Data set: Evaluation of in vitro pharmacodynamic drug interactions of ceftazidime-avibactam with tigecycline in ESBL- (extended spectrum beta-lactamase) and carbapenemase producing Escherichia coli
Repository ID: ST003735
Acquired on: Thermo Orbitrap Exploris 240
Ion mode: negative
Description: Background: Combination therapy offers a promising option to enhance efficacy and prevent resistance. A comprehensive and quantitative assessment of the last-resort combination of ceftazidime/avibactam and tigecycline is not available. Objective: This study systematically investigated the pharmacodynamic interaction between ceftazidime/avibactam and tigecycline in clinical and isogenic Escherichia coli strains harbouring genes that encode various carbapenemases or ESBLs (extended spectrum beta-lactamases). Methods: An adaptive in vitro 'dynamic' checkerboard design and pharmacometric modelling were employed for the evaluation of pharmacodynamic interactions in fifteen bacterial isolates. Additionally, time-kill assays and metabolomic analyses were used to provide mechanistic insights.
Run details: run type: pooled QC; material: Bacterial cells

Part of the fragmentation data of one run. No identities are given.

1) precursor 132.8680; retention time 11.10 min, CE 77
Ion m/z, Int.
132.841, 8
132.868, 999
132.899, 18

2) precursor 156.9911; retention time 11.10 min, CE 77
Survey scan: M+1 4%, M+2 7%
Ion m/z, Int.
59.014, 999
112.923, 157

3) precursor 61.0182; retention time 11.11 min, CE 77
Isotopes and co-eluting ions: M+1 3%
Ion m/z, Int.
61.018, 999

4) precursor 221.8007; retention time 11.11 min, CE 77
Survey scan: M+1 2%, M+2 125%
Ion m/z, Int.
123.902, 999
221.801, 147

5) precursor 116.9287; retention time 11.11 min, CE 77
Ion m/z, Int.
42.026, 13
46.981, 14
59.014, 15
66.921, 13
85.893, 11
99.926, 349
108.077, 13
116.929, 999

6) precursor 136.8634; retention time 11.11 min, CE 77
Ion m/z, Int.
99.926, 46
136.863, 999

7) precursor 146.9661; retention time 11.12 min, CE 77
Ion m/z, Int.
45.993, 37
61.988, 999

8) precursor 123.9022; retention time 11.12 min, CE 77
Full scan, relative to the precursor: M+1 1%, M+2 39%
Ion m/z, Int.
43.949, 9
94.088, 8
117.892, 8
123.902, 999

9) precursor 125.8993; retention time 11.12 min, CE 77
Ion m/z, Int.
41.611, 10
42.690, 11
125.900, 999

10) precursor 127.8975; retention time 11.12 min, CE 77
Ion m/z, Int.
68.528, 61
127.898, 999

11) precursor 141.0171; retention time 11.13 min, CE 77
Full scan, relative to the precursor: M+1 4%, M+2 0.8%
Ion m/z, Int.
59.014, 999

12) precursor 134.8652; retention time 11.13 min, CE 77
Ion m/z, Int.
59.907, 6
99.926, 66
105.105, 6
134.866, 999

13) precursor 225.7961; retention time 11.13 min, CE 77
Ion m/z, Int.
123.902, 277
125.900, 999
127.897, 299
225.797, 183

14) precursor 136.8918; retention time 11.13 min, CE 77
Ion m/z, Int.
94.981, 50
99.926, 124
136.892, 999

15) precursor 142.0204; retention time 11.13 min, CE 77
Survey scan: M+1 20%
Ion m/z, Int.
41.885, 127
59.014, 999
60.017, 860
80.782, 129
110.073, 105
115.461, 114
126.221, 117

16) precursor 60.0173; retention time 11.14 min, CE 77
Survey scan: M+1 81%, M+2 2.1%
Ion m/z, Int.
60.017, 999

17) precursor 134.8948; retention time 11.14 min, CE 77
Ion m/z, Int.
99.926, 113
134.895, 999

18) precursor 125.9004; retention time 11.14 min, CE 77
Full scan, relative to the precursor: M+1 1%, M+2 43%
Ion m/z, Int.
51.550, 10
86.174, 12
125.900, 999

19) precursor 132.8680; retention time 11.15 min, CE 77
Ion m/z, Int.
132.868, 999
132.900, 49
133.051, 8

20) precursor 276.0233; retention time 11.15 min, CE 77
Ion m/z, Int.
57.047, 205
112.957, 307
122.032, 176
168.994, 999
171.009, 981
185.024, 426
197.001, 396
227.000, 361
229.015, 341

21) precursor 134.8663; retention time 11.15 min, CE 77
Ion m/z, Int.
54.897, 11
99.926, 165
134.866, 999

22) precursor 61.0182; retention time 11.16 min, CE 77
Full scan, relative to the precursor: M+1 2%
Ion m/z, Int.
61.018, 999

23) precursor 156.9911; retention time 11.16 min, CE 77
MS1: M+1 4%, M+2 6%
Ion m/z, Int.
59.014, 999
114.935, 68

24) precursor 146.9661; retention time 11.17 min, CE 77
Ion m/z, Int.
45.993, 33
61.988, 999

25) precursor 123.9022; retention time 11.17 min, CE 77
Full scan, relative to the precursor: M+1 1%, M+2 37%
Ion m/z, Int.
49.909, 9
73.552, 11
123.902, 999

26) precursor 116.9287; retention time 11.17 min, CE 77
Ion m/z, Int.
73.029, 14
99.926, 357
109.895, 12
116.929, 999

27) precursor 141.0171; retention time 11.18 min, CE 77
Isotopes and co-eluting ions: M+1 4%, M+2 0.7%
Ion m/z, Int.
59.014, 999

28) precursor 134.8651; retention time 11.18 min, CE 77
Ion m/z, Int.
99.926, 297
134.866, 999

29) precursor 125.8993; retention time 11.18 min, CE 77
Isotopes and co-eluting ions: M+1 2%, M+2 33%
Ion m/z, Int.
59.441, 13
59.962, 10
92.535, 13
125.900, 999

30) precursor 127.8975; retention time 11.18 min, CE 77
Ion m/z, Int.
48.498, 75
49.057, 63
53.825, 60
88.205, 58
122.493, 64
127.898, 999

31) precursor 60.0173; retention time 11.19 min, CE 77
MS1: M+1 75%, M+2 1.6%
Ion m/z, Int.
59.014, 6
60.017, 999

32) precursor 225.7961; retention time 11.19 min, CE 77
Ion m/z, Int.
123.903, 210
125.900, 999
127.898, 239
225.797, 91

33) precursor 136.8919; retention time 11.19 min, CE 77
Ion m/z, Int.
86.010, 26
94.981, 30
99.926, 138
136.892, 999

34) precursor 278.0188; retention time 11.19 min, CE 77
Ion m/z, Int.
59.996, 532
78.936, 521
94.076, 546
151.008, 553
170.989, 869
173.005, 873
231.011, 999
252.160, 541

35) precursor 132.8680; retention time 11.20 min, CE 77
Ion m/z, Int.
84.927, 22
97.931, 34
132.868, 999

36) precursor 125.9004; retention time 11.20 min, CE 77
Ion m/z, Int.
61.911, 12
70.456, 13
79.876, 16
83.734, 14
91.241, 17
94.354, 15
108.388, 14
125.900, 999

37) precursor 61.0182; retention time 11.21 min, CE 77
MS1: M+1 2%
Ion m/z, Int.
61.018, 999

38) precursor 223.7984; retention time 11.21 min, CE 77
Ion m/z, Int.
66.041, 60
123.902, 880
125.900, 999
223.799, 251

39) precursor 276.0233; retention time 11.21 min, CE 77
Ion m/z, Int.
62.067, 205
98.062, 233
111.949, 423
112.957, 334
168.994, 997
169.010, 232
171.009, 999
175.104, 215
180.992, 268
183.010, 213
185.025, 607
187.005, 292
196.999, 226
229.015, 560

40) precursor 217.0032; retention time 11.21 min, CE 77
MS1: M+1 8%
Ion m/z, Int.
59.014, 999
116.935, 93
174.993, 250
217.006, 91

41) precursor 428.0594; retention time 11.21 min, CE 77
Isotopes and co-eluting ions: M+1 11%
Ion m/z, Int.
54.896, 85
78.959, 999
96.970, 179
134.048, 301
258.111, 99
316.042, 95
346.056, 321

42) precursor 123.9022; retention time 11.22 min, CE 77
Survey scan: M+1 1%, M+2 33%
Ion m/z, Int.
41.014, 12
71.209, 11
123.902, 999

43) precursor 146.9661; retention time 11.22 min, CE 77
Ion m/z, Int.
45.994, 50
61.988, 999
66.464, 21

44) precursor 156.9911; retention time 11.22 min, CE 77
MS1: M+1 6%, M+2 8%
Ion m/z, Int.
59.014, 999
114.933, 78

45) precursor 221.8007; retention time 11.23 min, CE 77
Ion m/z, Int.
52.817, 60
56.722, 64
63.270, 74
85.565, 56
123.902, 999
143.019, 62
163.718, 64
221.801, 101

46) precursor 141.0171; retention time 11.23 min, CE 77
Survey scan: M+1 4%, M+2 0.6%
Ion m/z, Int.
59.014, 999

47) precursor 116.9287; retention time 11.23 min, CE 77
Ion m/z, Int.
44.721, 13
50.872, 11
73.029, 16
86.516, 11
99.926, 314
101.709, 14
116.929, 999

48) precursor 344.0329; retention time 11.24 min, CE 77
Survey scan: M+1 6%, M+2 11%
Ion m/z, Int.
61.985, 425
61.990, 399
84.910, 425
128.036, 999
144.016, 506
183.018, 639
197.034, 936
344.036, 629

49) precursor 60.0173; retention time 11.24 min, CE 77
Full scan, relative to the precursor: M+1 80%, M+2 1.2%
Ion m/z, Int.
60.017, 999

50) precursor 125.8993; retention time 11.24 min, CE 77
Ion m/z, Int.
56.579, 14
73.403, 17
78.692, 15
112.369, 16
125.900, 999

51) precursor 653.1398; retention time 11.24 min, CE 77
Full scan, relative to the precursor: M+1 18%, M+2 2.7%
Ion m/z, Int.
78.959, 999
96.970, 166
134.048, 73
157.117, 32
211.001, 42
346.056, 416

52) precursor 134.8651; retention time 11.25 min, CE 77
Ion m/z, Int.
99.926, 726
134.866, 999

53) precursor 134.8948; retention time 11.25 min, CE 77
Ion m/z, Int.
99.926, 146
134.895, 999

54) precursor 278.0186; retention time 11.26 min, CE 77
Ion m/z, Int.
61.885, 479
170.989, 999
173.005, 798
270.246, 425
275.297, 462

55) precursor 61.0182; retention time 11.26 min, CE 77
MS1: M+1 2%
Ion m/z, Int.
61.018, 999

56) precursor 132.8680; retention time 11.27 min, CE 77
Ion m/z, Int.
60.902, 27
97.932, 39
115.989, 30
132.868, 999

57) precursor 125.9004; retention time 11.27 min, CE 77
Ion m/z, Int.
45.694, 17
54.071, 15
81.758, 14
94.863, 16
100.335, 15
125.900, 999

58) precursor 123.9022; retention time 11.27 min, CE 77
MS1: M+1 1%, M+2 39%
Ion m/z, Int.
43.916, 12
49.892, 13
80.659, 11
89.551, 12
109.413, 13
122.153, 13
123.902, 999

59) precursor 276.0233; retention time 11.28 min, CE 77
Ion m/z, Int.
80.966, 195
98.063, 240
112.958, 263
166.063, 291
168.994, 949
171.009, 999
185.025, 505
197.001, 375
226.998, 217
229.017, 597

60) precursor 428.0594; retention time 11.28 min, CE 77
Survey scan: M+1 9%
Ion m/z, Int.
62.943, 57
78.959, 999
96.970, 138
100.942, 80
112.067, 74
134.048, 284
211.003, 78
346.058, 219

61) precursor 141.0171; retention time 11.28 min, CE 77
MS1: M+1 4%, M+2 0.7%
Ion m/z, Int.
59.014, 999

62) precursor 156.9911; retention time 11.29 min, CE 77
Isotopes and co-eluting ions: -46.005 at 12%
Ion m/z, Int.
59.014, 999
97.931, 90

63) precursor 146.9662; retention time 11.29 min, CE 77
Ion m/z, Int.
51.070, 27
61.989, 999
80.066, 26
123.263, 26

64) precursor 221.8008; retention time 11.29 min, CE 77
Ion m/z, Int.
74.948, 60
111.069, 58
123.902, 999
221.801, 129

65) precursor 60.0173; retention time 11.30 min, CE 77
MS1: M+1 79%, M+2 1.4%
Ion m/z, Int.
60.017, 999

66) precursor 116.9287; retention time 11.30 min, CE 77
Ion m/z, Int.
51.497, 12
51.517, 11
56.702, 13
64.449, 14
73.030, 28
99.926, 326
116.929, 999

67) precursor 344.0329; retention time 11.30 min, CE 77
Ion m/z, Int.
128.036, 821
165.992, 577
197.034, 622
237.030, 999
253.889, 465
298.045, 462
344.035, 595

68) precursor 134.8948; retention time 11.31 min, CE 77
Ion m/z, Int.
99.926, 151
134.895, 999

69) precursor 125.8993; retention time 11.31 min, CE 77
Ion m/z, Int.
50.197, 15
70.429, 17
96.889, 18
125.900, 999

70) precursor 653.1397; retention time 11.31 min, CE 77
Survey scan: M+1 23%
Ion m/z, Int.
78.959, 999
96.970, 134
134.048, 73
192.907, 91
305.165, 80
346.056, 416
355.087, 69

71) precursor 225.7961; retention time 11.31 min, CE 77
Ion m/z, Int.
123.902, 252
125.900, 999
127.897, 286
225.797, 143

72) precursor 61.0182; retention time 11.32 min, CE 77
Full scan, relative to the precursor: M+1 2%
Ion m/z, Int.
61.018, 999

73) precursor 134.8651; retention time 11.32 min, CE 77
Ion m/z, Int.
99.926, 649
134.866, 999

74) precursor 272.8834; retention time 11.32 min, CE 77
Ion m/z, Int.
58.673, 53
95.189, 67
99.926, 332
116.929, 999
140.922, 59
164.520, 59
178.617, 62
